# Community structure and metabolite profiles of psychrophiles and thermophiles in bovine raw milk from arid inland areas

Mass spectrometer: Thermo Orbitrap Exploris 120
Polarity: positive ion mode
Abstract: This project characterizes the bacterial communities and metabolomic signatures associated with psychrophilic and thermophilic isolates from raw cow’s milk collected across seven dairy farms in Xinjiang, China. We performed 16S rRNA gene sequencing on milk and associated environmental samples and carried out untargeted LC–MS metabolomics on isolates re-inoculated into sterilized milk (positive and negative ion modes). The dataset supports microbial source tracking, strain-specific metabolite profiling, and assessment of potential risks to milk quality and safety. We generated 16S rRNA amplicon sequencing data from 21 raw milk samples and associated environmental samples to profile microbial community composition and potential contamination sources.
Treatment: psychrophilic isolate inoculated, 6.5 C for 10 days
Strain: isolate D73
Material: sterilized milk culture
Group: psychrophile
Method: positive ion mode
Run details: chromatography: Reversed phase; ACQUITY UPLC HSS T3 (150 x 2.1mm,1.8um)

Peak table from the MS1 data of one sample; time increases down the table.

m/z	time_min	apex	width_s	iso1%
749.8221	0.73	9.0e4	1	-
618.9027	0.73	8.5e4	1	-
302.8994	0.73	7.4e4	2	-
715.8269	0.73	7.4e4	1	-
779.3406	0.73	7.3e4	1	-
987.7784	0.73	7.3e4	1	-
261.1313	0.73	7.2e4	5	-
910.7652	0.73	7.0e4	2	-
624.8461	0.73	6.8e4	2	-
312.9025	0.73	6.4e4	3	-
482.9283	0.73	6.3e4	2	-
290.9171	0.73	6.1e4	2	-
937.8112	0.73	5.9e4	1	-
196.9617	0.73	5.9e4	3	-
615.1406	0.73	5.8e4	3	-
345.8982	0.73	5.5e4	2	-
686.8903	0.73	5.4e4	1	-
556.8590	0.73	5.4e4	2	-
200.8631	0.73	5.3e4	2	-
501.8420	0.73	5.1e4	2	-
269.8842	0.73	5.1e4	2	-
518.8120	0.73	5.1e4	2	-
106.9507	0.73	4.3e5	2	-
258.8997	0.73	4.1e5	2	-
462.8625	0.73	3.4e5	2	-
394.8749	0.73	3.1e5	1	-
990.7900	0.73	3.0e5	2	18
530.8497	0.73	2.8e5	2	-
598.8369	0.73	2.3e5	2	-
317.1155	0.73	2.2e5	5	-
802.7993	0.73	2.2e5	1	-
122.9247	0.73	2.1e5	2	-
236.9074	0.73	2.0e5	3	-
479.8543	0.73	2.0e5	2	-
734.8119	0.73	2.0e5	2	-
389.8854	0.73	1.9e5	2	-
666.8250	0.73	1.8e5	2	-
524.8300	0.73	1.7e5	2	-
752.8329	0.73	1.7e5	1	31
870.7861	0.73	1.6e5	1	-
553.8549	0.73	1.6e5	2	-
660.8049	0.73	1.6e5	2	-
592.8174	0.73	1.6e5	2	-
938.7729	0.73	1.5e5	1	-
757.8153	0.73	1.5e5	2	-
820.8204	0.73	1.3e5	1	-
956.7963	0.73	1.3e5	2	-
308.8902	0.73	1.3e5	3	-
888.8072	0.73	1.3e5	1	-
825.8018	0.73	1.2e5	2	-
893.7898	0.73	1.2e5	1	-
485.8673	0.73	1.2e5	2	-
728.7920	0.73	1.1e5	2	-
326.8873	0.73	1.1e5	2	-
885.7963	0.73	1.1e5	1	-
896.7948	0.73	1.0e5	1	41
547.8421	0.73	9.9e4	2	-
692.8324	0.73	9.6e4	1	-
851.8025	0.73	9.5e4	2	-
864.7669	0.73	9.0e4	2	-
489.8103	0.73	8.3e4	3	-
932.7549	0.73	8.1e4	2	-
322.8690	0.73	7.7e4	3	-
217.1050	0.73	7.0e4	6	-
413.8857	0.73	6.8e4	2	-
683.8162	0.73	6.6e4	2	-
421.8230	0.73	6.5e4	3	-
168.9198	0.73	5.9e4	3	-
751.8034	0.73	5.9e4	2	-
557.7980	0.73	5.8e4	3	-
376.8780	0.73	5.8e4	2	-
625.7857	0.73	5.8e4	1	-
268.8507	0.73	5.7e4	1	-
569.8290	0.73	5.6e4	2	-
321.8976	0.73	5.6e4	2	-
336.8390	0.73	5.0e4	1	-
637.8168	0.73	4.9e4	2	-
281.9050	0.74	3.8e5	3	-
128.0683	0.74	2.5e5	2	-
411.8668	0.74	2.1e5	3	-
320.8683	0.74	2.0e5	2	-
388.8547	0.74	1.6e5	2	-
291.8660	0.74	1.0e5	2	-
238.9076	0.74	9.8e4	3	-
317.9031	0.74	8.7e4	2	-
550.9156	0.74	8.5e4	1	-
193.1315	0.74	8.2e4	4	-
964.7831	0.74	7.7e4	1	-
190.9122	0.74	7.4e4	2	-
297.8791	0.74	7.3e4	2	-
433.8540	0.74	5.5e4	2	-
495.8284	0.74	5.3e4	2	-
540.8020	0.74	5.3e4	1	-
526.8309	0.74	5.2e4	1	-
676.7770	0.74	4.6e4	1	-
251.9148	0.74	4.6e4	2	-
404.8265	0.74	4.6e4	1	-
654.7863	0.74	4.3e4	2	-
164.0920	0.74	1.6e5	5	-
365.8666	0.74	6.9e4	2	-
162.9073	0.75	1.6e5	4	-
427.8407	0.75	4.8e4	3	-
163.9653	0.75	4.4e4	5	-
105.0370	0.76	2.8e5	3	-
117.9349	0.76	8.4e4	5	-
149.9563	0.76	6.3e4	4	-
332.0958	0.76	5.9e4	2	-
145.9547	0.76	5.2e4	4	-
187.9602	0.76	4.9e4	4	-
144.9572	0.76	4.8e4	4	-
276.8971	0.77	1.4e5	3	-
162.1127	0.77	1.4e5	4	-
130.0081	0.77	1.1e5	4	-
851.2649	0.77	9.4e4	3	37
128.9713	0.77	6.3e4	5	-
142.9623	0.77	4.7e4	5	-
156.9663	0.77	3.0e5	5	-
689.2118	0.77	2.7e5	2	26
162.9984	0.77	1.8e5	5	-
206.1026	0.77	1.7e5	4	-
172.0946	0.77	1.7e5	2	-
128.9510	0.77	1.5e5	4	-
241.8843	0.77	1.1e5	4	-
258.8870	0.77	9.7e4	4	-
264.0769	0.77	7.3e4	2	-
429.2408	0.77	6.1e4	5	-
595.1475	0.77	5.9e4	2	-
720.1412	0.77	4.7e4	1	-
142.9913	0.77	4.3e4	3	-
433.0936	0.78	4.6e5	2	18
110.0202	0.78	4.4e5	5	-
199.9883	0.78	3.6e5	5	-
449.0684	0.78	1.2e5	2	-
262.0845	0.78	1.0e5	2	-
150.1127	0.78	8.5e4	3	-
684.2565	0.78	7.3e4	3	-
501.0816	0.78	7.1e4	1	-
353.0924	0.78	6.6e4	2	-
532.0109	0.78	5.4e4	1	-
523.1315	0.78	4.6e4	3	-
280.0519	0.78	3.6e5	3	21
558.0887	0.78	2.7e5	3	30
204.9672	0.78	1.7e5	4	-
543.1344	0.78	1.6e5	3	-
465.0304	0.78	1.3e5	2	-
411.0991	0.78	1.0e5	3	-
464.0231	0.78	9.6e4	2	-
135.9455	0.78	8.3e4	5	-
159.9619	0.78	8.0e4	5	-
170.0815	0.78	7.4e4	5	-
775.2106	0.78	7.2e4	1	-
869.2764	0.78	7.2e4	2	-
349.1324	0.78	7.1e4	2	-
200.5463	0.78	5.7e4	2	-
112.9764	0.78	5.0e4	5	-
169.9979	0.78	4.4e4	5	-
116.9621	0.78	4.4e4	3	-
139.9824	0.79	3.4e5	5	-
451.1104	0.79	2.1e5	2	36
126.9722	0.79	1.9e5	4	-
272.0658	0.79	1.8e5	3	25
246.1105	0.79	1.7e5	2	-
192.0557	0.79	1.5e5	2	-
258.1105	0.79	1.4e5	3	-
296.0664	0.79	1.3e5	2	-
281.0522	0.79	1.3e5	3	50
361.0785	0.79	1.2e5	3	-
622.1686	0.79	1.2e5	2	52
148.0607	0.79	9.4e4	2	-
447.0452	0.79	8.6e4	2	-
452.1385	0.79	7.4e4	3	-
219.0405	0.79	6.8e4	2	-
174.9768	0.79	6.8e4	4	-
369.0302	0.79	6.0e4	2	-
190.0200	0.79	5.9e4	2	-
282.0498	0.79	5.8e4	2	-
106.0500	0.79	5.7e4	3	-
389.0566	0.79	4.9e4	2	-
145.9301	0.79	4.8e4	4	-
760.1338	0.79	4.7e4	1	-
532.1370	0.79	4.6e4	2	-
829.2828	0.79	4.3e4	2	-
522.2038	0.79	4.5e5	3	16
414.0462	0.79	4.4e5	3	22
354.1089	0.79	4.3e5	2	36
127.0392	0.79	3.8e5	6	-
438.0466	0.79	3.6e5	3	21
533.1562	0.79	3.5e5	2	44
280.0925	0.79	3.0e5	1	-
712.1997	0.79	2.9e5	1	50
234.9905	0.79	2.6e5	3	-
487.1667	0.79	2.4e5	2	18
191.0390	0.79	1.9e5	3	-
200.0256	0.79	1.6e5	3	-
154.9671	0.79	1.6e5	5	-
367.0824	0.79	1.6e5	3	-
211.1003	0.79	1.5e5	2	-
343.1244	0.79	1.4e5	2	-
100.0140	0.79	1.4e5	4	-
111.9685	0.79	1.2e5	4	-
